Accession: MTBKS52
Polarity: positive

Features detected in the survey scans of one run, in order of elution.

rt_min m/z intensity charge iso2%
15.50 229.131 5.5e0 - -
15.51 536.522 3.6e1 - -
15.51 508.481 2.1e1 - -
15.52 524.523 3.4e1 - -
15.52 103.957 2.2e1 - -
15.52 302.898 1.9e1 - -
15.52 563.548 1.9e1 - -
15.52 100.961 1.5e1 - -
15.53 522.497 2.8e1 - -
15.53 582.599 2.6e1 - -
15.53 313.911 2.3e1 - -
15.53 112.086 1.1e1 - -
15.53 550.536 3.2e1 - -
15.53 581.583 1.9e1 - -
15.53 102.128 1.8e1 - -
15.53 525.514 1.4e1 - -
15.54 576.554 3.5e1 - -
15.54 562.539 3.3e1 - -
15.54 538.537 3.1e1 - -
15.54 608.609 3.0e1 - -
15.54 178.987 1.6e1 - -
15.55 186.982 5.1e1 - -
15.55 138.979 3.2e1 - -
15.56 569.573 1.4e1 - -
15.56 637.315 1.0e1 - -
15.57 536.515 3.8e1 - -
15.57 548.520 2.8e1 - -
15.57 593.272 1.7e1 - -
15.57 484.490 1.4e1 - -
15.57 136.023 7.4e0 - -
15.58 580.574 3.2e1 - -
15.58 114.021 2.4e1 - -
15.58 644.591 1.8e1 - -
15.58 567.560 1.8e1 - -
15.58 240.886 1.1e1 - -
15.58 105.954 1.0e1 - -
15.59 284.913 5.1e1 - -
15.59 566.568 3.8e1 - -
15.59 165.990 2.8e1 - -
15.59 522.506 2.6e1 - -
15.59 510.493 2.6e1 - -
15.59 579.574 2.3e1 - -
15.59 537.526 1.6e1 - -
15.59 506.462 1.6e1 - -
15.59 124.964 1.2e1 - -
15.59 547.493 9.1e0 - -
15.59 530.456 9.1e0 - -
15.59 113.521 9.1e0 - -
15.59 359.233 7.1e0 - -
15.59 549.520 1.6e1 - -
15.59 619.600 1.6e1 - -
15.59 511.506 1.1e1 - -
15.59 207.018 8.1e0 - -
15.60 596.607 2.5e1 - -
15.60 646.628 2.4e1 - -
15.60 663.658 1.1e1 - -
15.60 188.983 8.6e0 - -
15.61 339.350 4.5e1 - -
15.61 115.968 3.3e1 - -
15.61 574.521 2.4e1 - -
15.61 241.889 2.0e1 - -
15.61 593.571 1.8e1 - -
15.61 102.133 1.5e1 - -
15.61 651.651 1.3e1 - -
15.61 523.497 1.2e1 - -
15.61 157.088 1.2e1 - -
15.61 603.563 1.1e1 - -
15.61 499.512 6.1e0 - -
15.62 507.271 2.0e1 - -
15.62 117.959 1.2e1 - -
15.62 506.483 1.2e1 - -
15.62 112.971 1.0e1 - -
15.63 563.531 2.1e1 - -
15.63 555.565 1.6e1 - -
15.63 470.467 1.2e1 - -
15.63 665.676 9.1e0 - -
15.64 608.617 3.3e1 - -
15.64 496.480 2.3e1 - -
15.64 451.797 6.1e0 - -
15.64 534.510 3.0e1 - -
15.64 568.581 2.7e1 - -
15.64 643.605 1.2e1 - -
15.64 521.490 1.0e1 - -
15.65 512.515 2.2e1 - -
15.65 647.643 1.4e1 - -
15.65 207.016 1.2e1 - -
15.65 676.668 1.2e1 - -
15.65 607.576 1.2e1 - -
15.65 656.604 1.1e1 - -
15.65 112.087 1.0e1 - -
15.65 456.455 7.1e0 - -
15.66 384.352 4.6e1 - -
15.66 578.565 4.5e1 - -
15.66 610.628 2.7e1 - -
15.66 385.352 2.4e1 - -
15.66 109.522 1.1e1 - -
15.67 566.577 3.5e1 - -
15.67 588.569 2.9e1 - -
15.67 662.654 2.7e1 - -
15.67 240.881 5.1e0 - -
15.68 580.585 3.6e1 - -
15.68 568.568 3.1e1 - -
15.68 565.555 1.8e1 - -
15.68 498.491 1.8e1 - -
15.68 494.467 1.7e1 - -
15.69 165.993 3.2e1 - -
15.69 453.797 3.1e1 - -
15.69 618.596 2.5e1 - -
15.69 539.543 2.1e1 - -
15.69 103.960 2.1e1 - -
15.69 696.629 8.1e0 - -
15.70 567.572 2.4e1 - -
15.70 621.617 2.0e1 - -
15.70 672.626 1.8e1 - -
15.70 600.560 1.7e1 - -
15.70 561.534 1.5e1 - -
15.70 124.088 1.0e1 - -
15.70 554.567 3.2e1 - -
15.70 245.886 2.9e1 - -
15.70 105.954 1.1e1 - -
15.70 694.714 5.8e0 - -
15.71 602.574 2.8e1 - -
15.71 650.659 2.5e1 - -
15.72 284.910 4.1e1 - -
15.72 592.577 3.2e1 - -
15.72 656.613 1.5e1 - -
15.72 481.475 7.1e0 - -
15.73 841.522 4.5e1 1 -
15.73 622.631 3.5e1 - -
15.73 526.523 3.0e1 - -
15.73 553.555 2.2e1 - -
15.73 610.643 2.2e1 - -
15.73 628.588 2.0e1 - -
15.74 524.526 3.5e1 - -
15.74 662.664 2.5e1 - -
15.74 496.498 2.4e1 - -
15.74 286.911 2.0e1 - -
15.74 569.579 1.7e1 - -
15.74 690.673 1.7e1 - -
15.75 141.956 2.6e1 - -
15.75 138.978 2.5e1 - -
15.75 102.129 2.3e1 - -
15.75 772.506 1.9e1 - -
15.75 140.959 1.2e1 - -
15.75 112.090 6.1e0 - -
15.75 522.491 3.3e1 - -
15.75 636.638 3.3e1 - -
15.75 620.614 2.8e1 - -
15.75 286.904 2.1e1 - -
15.75 136.020 1.6e1 - -
15.76 566.567 4.4e1 - -
15.76 384.350 3.1e1 - -
15.76 537.521 2.2e1 - -
15.76 593.585 2.0e1 - -
15.76 681.682 7.1e0 - -
15.77 554.574 3.9e1 - -
15.77 146.982 3.4e1 - -
15.77 399.219 2.6e1 - -
15.78 594.603 4.1e1 - -
15.78 562.536 3.5e1 - -
15.78 536.519 3.3e1 - -
15.78 577.544 2.2e1 - -
15.78 928.244 1.8e1 - -
15.79 550.543 4.4e1 - -
15.79 590.568 3.4e1 1 101
15.79 616.572 3.0e1 - -
15.80 578.568 4.8e1 - -
15.80 608.615 3.5e1 - -
15.80 548.512 3.5e1 - -
15.80 522.502 3.0e1 - -
15.80 101.509 2.9e1 - -
15.80 520.487 2.1e1 - -
15.80 494.823 1.9e1 - -
15.80 470.468 1.4e1 - -
15.80 538.537 3.8e1 - -
15.80 634.633 3.2e1 - -
15.80 508.487 2.9e1 - -
15.80 145.952 2.8e1 - -
15.80 525.520 2.1e1 - -
15.80 352.200 2.1e1 - -
15.80 652.665 2.0e1 - -
15.80 109.516 9.5e0 - -
15.81 540.548 3.3e1 - -
15.81 110.019 3.0e1 - -
15.81 183.966 1.9e1 - -
15.81 182.192 1.8e1 - -
15.81 637.640 1.8e1 - -
15.81 101.957 7.1e0 - -
15.82 510.506 2.3e1 - -
15.82 660.637 1.8e1 - -
15.83 580.578 4.3e1 - -
15.83 273.165 2.0e1 - -
15.83 494.807 1.8e1 - -
15.83 391.281 1.3e1 - -
15.83 102.076 1.1e1 - -
15.83 170.099 1.0e1 - -
15.84 576.555 3.8e1 - -
15.84 621.630 1.8e1 - -
15.84 215.133 1.1e1 - -
15.84 113.964 1.1e1 - -
15.84 158.958 8.1e0 - -
15.85 568.582 3.6e1 - -
15.85 618.598 3.2e1 - -
15.85 648.634 3.1e1 - -
15.85 624.645 2.5e1 - -
15.85 630.595 2.4e1 - -
15.85 638.665 2.3e1 - -
15.86 550.545 4.1e1 - -
15.86 620.605 3.6e1 - -
15.86 582.588 3.0e1 - -
15.86 630.606 2.7e1 - -
15.86 507.498 1.9e1 - -
15.86 644.614 1.5e1 - -
15.86 659.621 1.4e1 - -
15.86 656.604 1.2e1 - -
15.86 627.587 1.1e1 - -
15.86 443.349 9.1e0 - -
15.86 183.959 7.1e0 - -
15.86 564.547 5.0e1 - -
15.86 224.989 1.2e1 - -
15.87 596.609 4.0e1 - -
15.87 170.095 1.0e1 - -
15.88 140.996 3.7e1 - -
15.88 568.573 3.4e1 - -
15.88 546.498 1.9e1 - -
15.89 380.215 4.6e1 - -
15.89 632.613 2.8e1 - -
15.89 406.330 2.7e1 - -
15.89 136.023 1.6e1 - -
15.89 456.458 1.2e1 - -
15.89 587.529 1.2e1 - -
15.90 223.995 4.2e1 - -
15.90 522.511 2.7e1 - -
15.90 636.635 2.6e1 - -
15.90 101.506 2.1e1 - -
15.90 484.480 1.7e1 - -
15.90 494.468 1.4e1 - -
15.90 665.664 1.1e1 - -
15.91 576.546 3.8e1 - -
15.91 510.498 2.9e1 - -
15.91 537.522 1.6e1 - -
15.91 651.655 1.4e1 - -
15.91 100.955 1.4e1 - -
15.91 105.958 1.1e1 - -
15.91 524.514 3.8e1 - -
15.91 553.556 2.4e1 - -
15.91 676.681 2.2e1 - -
15.91 551.547 1.9e1 - -
15.91 597.622 1.5e1 - -
15.91 663.675 1.1e1 - -
15.92 604.589 3.6e1 - -
15.92 590.559 3.3e1 - -
15.92 622.624 3.1e1 - -
15.92 617.594 2.2e1 - -
15.92 556.575 1.3e1 - -
15.92 693.721 9.1e0 - -
15.92 492.466 8.1e0 - -
15.93 582.595 3.1e1 - -
15.93 607.596 2.2e1 - -
15.93 646.617 2.0e1 - -
15.93 498.499 1.9e1 - -
15.93 584.615 1.5e1 - -
15.93 531.376 9.7e0 - -
15.94 576.558 3.5e1 - -
15.94 616.578 3.1e1 - -
15.94 644.608 2.8e1 - -
15.94 522.502 2.4e1 - -
15.94 581.592 2.1e1 - -
15.94 615.583 1.9e1 - -
15.94 647.630 1.5e1 - -
15.94 138.979 1.2e1 - -
15.95 592.582 4.4e1 - -
15.95 566.560 4.3e1 - -
15.95 648.646 2.9e1 - -
15.95 586.537 1.5e1 - -
15.95 494.816 1.1e1 - -
15.96 552.554 3.9e1 - -
15.96 145.959 2.7e1 - -
15.96 520.473 1.9e1 - -
15.96 286.913 1.9e1 - -
15.96 575.537 1.5e1 - -
15.96 684.631 1.2e1 - -
15.96 425.243 9.1e0 - -
15.96 685.662 9.1e0 - -
15.96 111.978 6.1e0 - -
15.97 186.984 3.5e1 - -
15.97 568.580 3.4e1 - -
15.97 618.596 3.3e1 - -
15.97 526.532 2.6e1 - -
15.97 560.511 1.8e1 - -
15.97 692.698 1.6e1 - -
15.97 157.084 1.5e1 - -
15.97 666.692 1.3e1 - -
15.97 550.537 3.7e1 - -
15.97 538.538 3.4e1 - -
15.97 602.573 2.5e1 - -
15.97 635.625 1.6e1 - -
15.98 507.508 1.6e1 - -
15.98 105.954 1.0e1 - -
15.99 617.557 2.0e1 - -
16.00 580.575 4.5e1 - -
16.00 492.269 2.8e1 - -
16.00 563.539 1.9e1 - -
16.00 549.520 1.8e1 - -
16.00 633.630 1.8e1 - -
16.01 275.277 5.0e1 - -
16.01 641.602 2.4e1 - -
16.01 102.127 2.4e1 - -
16.01 103.961 2.4e1 - -
16.01 690.694 1.7e1 - -
16.01 659.637 1.1e1 - -
16.02 538.531 3.9e1 - -
16.02 332.291 3.8e1 - -
16.02 594.606 3.4e1 - -
16.02 576.548 3.3e1 - -
16.02 284.916 3.3e1 - -
16.02 550.527 3.1e1 1 -
16.02 245.882 2.0e1 - -
16.02 499.504 1.0e1 - -
16.02 590.569 3.7e1 - -
16.02 587.531 1.9e1 - -
16.02 466.412 1.7e1 - -
16.02 584.468 7.2e0 - -
16.03 560.520 2.9e1 - -
16.03 583.607 1.6e1 - -
16.03 702.702 9.1e0 - -
16.04 534.507 3.1e1 - -
16.04 636.634 3.0e1 - -
16.04 588.550 2.5e1 - -
16.04 630.594 2.1e1 - -
16.04 611.642 1.4e1 - -
16.04 678.692 1.3e1 - -
16.04 112.085 1.1e1 - -
16.05 594.593 4.1e1 - -
16.05 608.612 3.6e1 - -
16.05 637.637 2.2e1 - -
16.05 569.595 1.1e1 - -
16.06 383.318 4.5e1 - -
16.06 427.343 4.0e1 - -
16.06 536.510 3.7e1 - -
16.06 567.567 2.3e1 - -
16.06 110.019 2.2e1 - -
16.06 100.014 2.1e1 - -
16.06 339.347 2.0e1 - -
16.06 525.521 1.7e1 - -
16.07 606.596 3.7e1 - -
16.07 494.802 1.1e1 - -
16.08 648.645 2.6e1 - -
16.08 102.089 1.4e1 - -
16.08 115.967 1.2e1 - -
16.08 653.644 1.1e1 - -
16.09 660.636 2.9e1 - -
16.09 538.543 2.9e1 - -
16.09 186.988 2.0e1 - -
16.09 724.664 1.4e1 - -
16.10 580.594 3.9e1 1 -
16.10 574.533 2.7e1 - -
16.10 676.673 2.1e1 - -
16.10 523.503 1.3e1 - -
16.10 114.014 9.9e0 - -
16.10 391.287 9.1e0 - -
16.10 601.567 8.1e0 - -
16.10 100.961 6.1e0 - -
16.11 146.983 3.9e1 - -
16.11 582.602 2.9e1 - -
16.11 610.632 2.3e1 - -
16.11 110.022 1.9e1 - -
16.11 101.510 1.6e1 - -
16.11 555.553 1.6e1 - -
16.11 707.715 8.1e0 - -
16.11 156.995 7.1e0 - -
16.12 182.969 5.0e1 - -
16.12 223.990 4.2e1 - -
16.12 604.577 3.9e1 - -
16.13 562.542 3.5e1 - -
16.13 606.587 3.4e1 - -
16.13 142.992 2.0e1 - -
16.13 593.594 2.0e1 - -
16.13 105.959 9.1e0 - -
16.13 616.584 2.4e1 - -
16.13 100.072 6.3e0 - -
16.14 564.546 4.3e1 - -
16.14 550.536 3.7e1 1 -
16.14 562.530 2.9e1 - -
16.14 610.620 2.4e1 - -
16.14 570.603 1.3e1 - -
16.15 578.569 3.9e1 - -
16.15 652.670 2.1e1 - -
16.15 660.641 2.0e1 - -
16.15 591.549 1.6e1 - -
16.15 507.507 1.5e1 - -
16.16 141.985 4.1e1 - -
16.16 634.633 2.6e1 - -
16.16 563.541 2.0e1 - -
16.16 101.507 1.4e1 - -
16.16 506.486 1.1e1 - -
16.16 547.502 1.1e1 - -
16.16 170.160 1.0e1 - -
16.17 251.203 4.3e1 - -
16.17 301.296 4.1e1 - -
